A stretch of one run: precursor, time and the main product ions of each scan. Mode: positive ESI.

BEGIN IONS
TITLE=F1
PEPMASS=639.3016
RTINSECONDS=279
124.0762 6
138.0889 6
169.0853 6
199.0840 7
214.1474 8
243.1197 7
257.1330 8
261.8394 5
277.1423 7
283.1744 6
286.1280 9
299.0696 6
301.1541 31
302.1601 11
311.1500 5
329.1494 12
367.1682 7
401.1681 9
413.1772 15
429.1650 23
431.1777 26
495.6783 6
516.2231 27
517.2360 7
636.3356 6
637.2869 9
637.3564 8
639.3006 100
END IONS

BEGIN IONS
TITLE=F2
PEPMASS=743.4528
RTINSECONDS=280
133.0848 2
297.2181 3
298.2252 2
315.2303 3
316.2345 2
343.2265 3
344.2295 4
345.2390 2
361.2389 4
362.2389 6
363.2475 2
379.2554 1
380.2730 1
383.1074 1
383.1253 2
383.2193 100
384.2234 19
385.2173 2
398.2361 1
401.2306 58
402.2330 12
403.2432 3
549.3720 1
560.2350 1
562.7855 1
594.9843 1
741.3668 1
743.4484 14
END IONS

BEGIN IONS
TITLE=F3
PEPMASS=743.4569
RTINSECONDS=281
129.0712 7
146.1008 5
167.1049 5
173.1367 5
221.1460 5
269.0149 5
275.0808 5
297.2220 7
307.0955 5
337.1679 6
344.2282 6
345.2274 7
361.2415 12
362.2401 9
363.2382 8
383.1065 6
383.2172 100
384.2244 40
385.2336 6
401.2307 75
402.2298 10
433.2459 5
500.2834 6
539.1902 6
592.2001 5
611.3083 5
682.3677 5
743.4499 14
END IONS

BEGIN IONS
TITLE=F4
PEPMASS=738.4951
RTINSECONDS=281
98.0737 8
133.0824 6
151.0933 7
227.1228 6
227.1814 13
253.1931 7
257.1236 7
316.2533 7
329.0521 9
343.2314 15
344.2360 15
361.2360 100
362.2482 11
375.2348 7
376.2189 8
378.2709 8
379.2657 12
380.2736 6
381.2159 8
383.1726 8
383.2088 32
435.2095 9
494.9745 7
503.6069 12
561.3460 9
660.8082 9
662.3251 7
663.3163 8
END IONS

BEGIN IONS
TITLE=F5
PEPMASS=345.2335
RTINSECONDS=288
83.0865 4
120.0865 4
141.0661 4
156.0782 4
160.0635 6
162.0513 4
170.0620 8
171.0673 4
173.0774 4
173.1132 4
183.0723 4
185.0757 4
187.0716 6
190.0519 4
207.0574 4
215.0495 4
217.0473 4
230.1557 4
240.2333 5
241.2296 5
284.1959 12
285.1919 20
286.1975 16
311.1579 4
325.1208 5
328.1976 5
343.2083 54
345.2379 100
END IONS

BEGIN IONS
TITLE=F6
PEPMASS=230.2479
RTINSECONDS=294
120.9735 55
125.0930 94
151.1473 61
157.0979 85
173.1312 58
193.0504 76
195.1327 100
212.2423 73
END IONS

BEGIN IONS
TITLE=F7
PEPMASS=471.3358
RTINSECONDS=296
89.0590 4
95.0842 1
145.0188 2
151.0955 1
155.1173 2
171.1374 100
172.1421 6
177.1197 2
193.9480 1
207.1154 2
225.0012 2
233.1880 2
299.2246 1
319.1398 2
320.7239 3
327.2033 2
391.1401 2
409.2117 2
430.0879 2
435.2935 3
437.3043 2
453.3040 14
454.3107 13
465.1991 2
469.2074 5
469.2827 3
469.7401 2
471.3373 4
END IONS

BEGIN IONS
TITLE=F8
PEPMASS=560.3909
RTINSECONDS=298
89.0591 4
133.0847 6
171.1378 100
172.1414 11
173.1452 2
177.1136 3
303.2191 2
419.2274 2
541.3597 22
542.3608 5
543.3611 1
557.3741 1
558.3856 40
560.3879 1
END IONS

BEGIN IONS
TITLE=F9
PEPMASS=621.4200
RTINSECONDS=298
206.9675 9
212.9159 13
243.9385 14
245.9390 20
246.9217 10
247.9349 22
269.9352 18
287.9451 16
289.9422 13
290.9298 9
309.9497 10
311.9490 9
321.1501 12
329.9584 12
331.9517 11
333.9531 11
349.9658 9
351.9626 17
354.9479 8
393.9696 29
413.9778 18
455.9867 22
475.9942 17
477.9883 26
540.0065 46
541.0090 12
558.0134 29
621.4166 100
END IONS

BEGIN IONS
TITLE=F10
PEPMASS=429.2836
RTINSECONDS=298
108.0440 4
120.0847 4
121.1007 3
125.1285 4
136.0607 4
143.0288 6
145.0414 3
164.1008 4
211.0017 3
215.1838 4
225.0169 6
225.1595 3
239.1603 3
249.1900 3
264.0034 4
269.0351 3
332.1635 3
360.1508 3
362.8238 3
365.8615 3
371.1335 4
375.2836 3
387.2327 5
410.3485 4
411.3000 3
412.2585 4
427.3185 3
429.2817 100
END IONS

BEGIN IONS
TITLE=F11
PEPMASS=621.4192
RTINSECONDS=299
206.9706 5
210.9202 4
212.9171 8
227.9285 5
243.9433 4
244.9292 5
245.9376 15
246.9144 6
247.9367 11
267.9381 7
269.9364 14
274.9361 4
289.9438 10
290.9253 6
309.9545 5
331.9543 13
351.9587 9
373.9651 5
393.9713 17
413.9777 10
415.9732 6
455.9873 5
475.9910 9
477.9926 10
540.0048 16
541.0020 6
558.0138 14
621.4180 100
END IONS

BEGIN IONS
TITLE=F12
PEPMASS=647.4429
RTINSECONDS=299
87.0448 2
89.0594 7
133.0851 10
171.1376 100
172.1407 12
173.1394 1
175.0993 1
215.1649 2
221.1342 1
227.0803 1
347.2469 1
353.1804 1
383.2159 1
487.1268 2
507.2769 3
585.3821 2
629.4108 8
630.4117 4
647.4419 19
END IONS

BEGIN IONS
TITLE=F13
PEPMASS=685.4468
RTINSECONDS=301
89.0581 3
121.0633 31
133.0880 5
135.1177 7
147.0801 3
163.1513 6
164.1572 2
171.1379 30
173.0968 3
188.1126 3
235.1680 3
267.1778 4
269.1510 3
269.1919 18
270.1954 8
297.2239 8
307.2065 6
308.2040 3
325.2183 23
343.1328 7
343.1607 4
343.2264 100
344.2321 17
345.2328 7
390.2413 2
597.1360 2
673.4412 3
682.4283 2
END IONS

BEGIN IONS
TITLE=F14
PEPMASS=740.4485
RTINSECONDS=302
121.0995 3
132.0851 2
133.0796 3
178.1238 3
205.0171 2
205.1945 3
250.9107 2
303.2324 2
343.1430 2
347.1369 3
357.1393 3
367.1911 4
370.6793 3
380.2251 2
412.2985 3
541.7631 3
589.2343 2
595.3248 3
596.3449 3
647.4756 3
697.2946 3
719.4921 3
736.4277 4
736.5156 3
737.4996 4
738.0969 3
738.5175 4
740.4515 100
END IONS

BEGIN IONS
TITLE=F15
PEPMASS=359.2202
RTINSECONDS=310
144.0917 3
145.0869 3
159.1179 4
171.0218 4
171.2158 7
241.1717 3
260.2193 4
273.1042 3
323.1602 4
324.2735 3
333.9985 7
341.1965 5
342.2444 4
357.1451 23
359.2191 100
END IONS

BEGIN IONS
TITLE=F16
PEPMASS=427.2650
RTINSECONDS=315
98.9851 2
111.1171 4
124.0139 3
142.0259 2
151.1056 2
157.0894 3
163.1129 2
165.0941 4
198.0564 5
200.1627 3
211.0092 3
216.0634 14
227.1464 3
254.2447 11
255.2422 5
285.1823 3
285.2416 100
286.2434 14
287.2520 3
365.2079 3
387.1589 3
404.1877 2
407.3347 2
408.2507 20
409.2531 7
425.2401 5
425.2935 3
427.2639 13
END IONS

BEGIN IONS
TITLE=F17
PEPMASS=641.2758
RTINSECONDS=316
89.0669 9
162.1009 8
197.1295 7
199.1472 30
213.1391 8
236.1602 7
247.2430 7
259.1778 14
271.2194 7
287.2081 7
297.1383 7
303.1604 8
313.2729 17
316.2278 7
338.7216 10
343.1360 12
375.1475 7
401.2043 11
519.2500 17
521.2352 7
521.2783 7
522.2244 10
579.2831 20
580.2819 8
581.2617 29
637.3546 7
639.2986 78
641.2812 100
END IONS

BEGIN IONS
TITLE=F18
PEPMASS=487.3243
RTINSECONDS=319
87.0466 5
145.0985 7
152.0489 5
159.1141 10
161.1327 9
177.0087 5
194.1058 6
209.1327 10
213.0356 5
215.1827 5
229.1466 6
247.1710 21
293.1251 5
304.0156 6
311.2499 5
353.2281 6
411.1626 5
413.2429 6
420.1908 10
421.1376 25
426.1357 11
427.2155 6
437.1800 5
444.1477 7
447.2845 7
466.2274 6
466.2944 5
487.3248 100
END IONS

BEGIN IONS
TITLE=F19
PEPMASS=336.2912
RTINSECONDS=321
100.0749 16
107.0839 11
119.0907 5
128.0646 7
131.0857 8
139.0737 7
150.1272 6
156.0954 9
192.0439 8
212.1390 7
225.1840 6
244.1777 6
245.2259 7
267.1088 14
277.1790 6
278.2495 12
336.2922 100
END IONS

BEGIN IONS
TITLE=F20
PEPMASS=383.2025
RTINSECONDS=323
80.9472 7
85.0639 10
104.0690 10
120.0349 9
125.0988 11
133.0991 10
135.1202 11
137.0560 8
145.0981 6
162.0277 10
185.1156 27
186.1155 6
212.2379 11
226.1335 9
229.1427 9
287.2669 6
299.1946 10
322.2662 6
351.0228 9
363.2256 7
364.2007 6
364.2462 10
381.2332 19
383.2041 100
END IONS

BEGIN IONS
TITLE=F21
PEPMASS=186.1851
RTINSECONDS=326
185.1202 15
186.1171 9
186.1850 100
END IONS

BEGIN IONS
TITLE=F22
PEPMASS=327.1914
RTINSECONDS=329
84.0812 89
95.0876 100
97.1009 46
105.0425 39
125.1146 39
130.0838 46
131.0882 53
150.1372 42
154.0770 47
171.0095 91
188.0202 47
189.0935 42
189.1644 44
205.0490 46
207.1849 65
211.1716 53
233.1839 58
235.1984 51
239.1028 47
270.2560 61
284.1799 49
285.1680 42
285.2767 81
291.2615 51
300.1810 65
309.2422 40
325.1682 46
325.3302 51
END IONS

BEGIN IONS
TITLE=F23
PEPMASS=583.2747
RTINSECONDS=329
114.0652 3
117.0890 3
131.0869 4
148.0849 3
163.1114 3
173.9966 3
177.1100 4
201.1651 4
219.1766 4
225.0105 3
233.1785 4
262.1890 4
293.0616 3
305.0752 3
341.2045 10
343.1848 4
401.2326 7
403.2112 4
461.2508 8
463.2290 10
464.2341 5
521.2809 14
522.2764 3
523.2472 8
524.2483 7
580.3442 3
581.2931 90
583.2761 100
END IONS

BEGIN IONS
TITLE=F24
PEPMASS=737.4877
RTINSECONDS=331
157.1023 17
173.1682 10
177.1100 17
185.0264 16
185.0917 11
215.1769 19
235.1688 12
269.1952 25
270.2007 12
323.2415 14
369.1967 12
369.2421 100
370.2451 28
371.1588 14
373.2033 13
379.1930 12
393.2119 12
404.2055 11
570.2292 11
619.2692 11
657.3324 18
658.3179 13
695.3620 11
699.3024 12
733.4792 23
734.4296 13
734.5449 11
735.3174 17
END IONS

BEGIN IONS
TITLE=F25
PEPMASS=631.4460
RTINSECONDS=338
87.0431 2
89.0601 3
133.0848 4
155.0096 1
162.0751 4
173.0194 2
177.1053 2
178.1157 1
199.1689 100
200.1720 16
201.1730 2
221.1488 1
265.1649 1
331.2485 1
463.2569 1
469.2907 2
569.3328 1
613.4150 13
614.4177 4
629.3262 1
629.3804 1
631.4497 22
END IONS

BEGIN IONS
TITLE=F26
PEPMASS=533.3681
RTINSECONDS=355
102.0627 2
117.0655 1
124.0825 2
133.0898 1
141.1601 1
143.0852 2
145.1047 2
159.1146 1
161.1329 2
173.1293 1
177.1586 1
188.1018 1
193.1178 2
195.0036 3
229.0939 1
232.1362 1
274.2563 1
275.1927 2
364.1832 1
396.2717 1
411.2673 2
417.2347 3
455.2648 2
477.2401 3
513.3884 2
516.2869 1
531.4184 1
533.3662 100
END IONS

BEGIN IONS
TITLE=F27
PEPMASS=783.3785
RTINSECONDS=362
89.0598 19
135.1199 10
146.0942 10
423.2498 8
483.2642 12
541.3193 16
542.3211 9
543.2963 15
545.3564 8
601.3312 16
603.3085 11
659.3475 16
661.3487 13
663.3342 15
688.5421 9
719.3671 12
721.3768 11
722.3653 15
723.3592 24
724.3687 15
775.9573 9
779.3765 32
780.3972 23
780.4697 11
781.3113 8
781.3938 100
781.4886 15
783.3744 98
END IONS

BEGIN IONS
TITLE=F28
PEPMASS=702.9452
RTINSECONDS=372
85.1008 3
87.0433 4
89.0590 23
121.0648 4
131.0706 3
133.0851 24
144.0771 3
155.0985 3
165.0904 3
177.1114 16
199.1255 4
221.1375 7
227.2004 100
228.2041 15
243.1507 5
247.2047 7
265.1632 6
291.2318 8
685.4690 6
686.4749 3
691.9504 3
692.4552 3
694.4325 4
694.9355 4
695.4383 3
700.4645 12
700.9694 11
702.9462 46
END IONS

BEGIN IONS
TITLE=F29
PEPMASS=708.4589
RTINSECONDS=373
89.0595 3
133.0847 6
177.1112 4
199.1247 2
221.1371 3
247.2044 1
265.1647 2
291.2329 2
507.2824 3
705.4230 32
705.5014 2
705.9263 28
706.4266 11
706.9274 6
708.4590 100
END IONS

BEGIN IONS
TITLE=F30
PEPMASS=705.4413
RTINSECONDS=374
89.0596 10
121.0662 2
124.0816 1
127.1481 1
133.0856 13
134.0884 1
175.0974 1
177.1120 10
221.1379 4
227.2007 100
228.2032 16
229.2055 2
243.1537 2
247.2062 2
265.1654 2
291.2333 3
359.2755 1
507.2780 4
685.4704 8
686.4739 3
687.4796 1
694.4327 2
694.9319 2
695.4314 1
702.5009 47
702.9473 18
703.4521 16
703.5009 24
END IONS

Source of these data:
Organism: Homo sapiens
Instrument: maXis
Preparation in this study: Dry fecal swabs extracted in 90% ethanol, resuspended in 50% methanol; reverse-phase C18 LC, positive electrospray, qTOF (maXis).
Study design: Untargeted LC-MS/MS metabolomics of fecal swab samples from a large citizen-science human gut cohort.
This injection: extract: 90% ethanol, resuspended in 50% methanol; material: feces; clinical group: healthy
Title: AmericanGut3K dataset
